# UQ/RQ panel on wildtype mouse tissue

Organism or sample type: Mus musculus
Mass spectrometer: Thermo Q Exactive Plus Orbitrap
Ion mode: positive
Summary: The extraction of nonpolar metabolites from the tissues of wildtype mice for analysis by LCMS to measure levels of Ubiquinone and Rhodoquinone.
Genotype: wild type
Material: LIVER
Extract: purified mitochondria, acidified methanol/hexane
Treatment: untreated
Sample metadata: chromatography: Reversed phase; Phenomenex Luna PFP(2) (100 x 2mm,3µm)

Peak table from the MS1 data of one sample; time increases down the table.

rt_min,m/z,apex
9.71,930.486,3.1e4
9.71,636.400,2.0e4
9.71,824.041,5.5e4
9.71,812.038,5.2e4
9.71,867.485,5.0e4
9.71,733.553,4.5e4
9.71,984.412,3.9e4
9.71,816.027,3.7e4
9.71,804.021,3.6e4
9.71,715.505,3.2e4
9.71,988.417,3.1e4
9.71,857.001,3.0e4
9.71,795.426,2.8e4
9.71,619.653,2.6e4
9.71,743.554,2.5e4
9.71,788.034,2.3e4
9.71,625.396,2.1e4
9.71,927.491,5.3e4
9.71,898.465,4.4e4
9.71,849.486,4.3e4
9.71,603.310,4.2e4
9.71,774.583,3.9e4
9.71,741.522,3.7e4
9.71,924.491,3.6e4
9.71,800.479,3.1e4
9.71,900.744,3.1e4
9.71,837.043,3.1e4
9.71,818.044,3.0e4
9.71,883.473,2.8e4
9.71,962.437,2.6e4
9.71,826.044,2.5e4
9.71,943.962,2.2e4
9.71,633.654,1.8e4
9.71,701.194,1.7e4
9.71,929.456,4.1e4
9.71,838.496,3.7e4
9.71,648.675,3.3e4
9.71,647.678,3.1e4
9.71,893.994,2.7e4
9.71,843.990,2.4e4
9.71,676.686,2.1e4
9.71,994.413,2.0e4
9.71,794.039,1.9e4
9.71,845.006,1.9e4
9.71,669.636,1.9e4
9.71,606.783,1.7e4
9.72,950.423,3.9e4
9.72,622.753,3.9e4
9.72,623.739,3.8e4
9.72,819.589,3.4e4
9.72,805.032,3.1e4
9.72,869.996,2.8e4
9.72,702.197,2.7e4
9.72,800.038,2.7e4
9.72,899.992,2.7e4
9.72,637.650,2.5e4
9.72,922.974,2.3e4
9.72,613.144,2.3e4
9.72,678.700,2.0e4
9.72,860.981,2.0e4
9.72,925.978,1.9e4
9.72,932.977,1.9e4
9.72,635.769,1.8e4
9.72,974.395,5.3e4
9.72,840.489,5.0e4
9.72,631.778,4.8e4
9.72,621.751,4.0e4
9.72,622.745,4.0e4
9.72,909.981,3.8e4
9.72,848.479,3.8e4
9.72,854.487,3.7e4
9.72,831.572,3.5e4
9.72,961.424,3.3e4
9.72,735.566,3.0e4
9.72,987.417,2.9e4
9.72,613.709,2.7e4
9.72,649.669,2.5e4
9.72,830.029,2.5e4
9.72,684.112,2.1e4
9.72,864.993,2.0e4
9.72,636.649,1.9e4
9.72,618.156,1.8e4
9.72,607.659,1.8e4
9.72,699.762,1.8e4
9.72,810.030,1.7e4
9.72,632.773,5.6e4
9.72,975.426,4.3e4
9.72,867.979,3.8e4
9.72,885.987,3.7e4
9.72,977.449,3.7e4
9.72,663.338,3.7e4
9.72,799.031,2.9e4
9.72,636.760,2.8e4
9.72,998.421,2.6e4
9.72,763.612,2.3e4
9.72,626.776,2.3e4
9.72,633.153,2.2e4
9.72,657.986,2.1e4
9.72,879.000,1.9e4
9.72,654.773,1.9e4
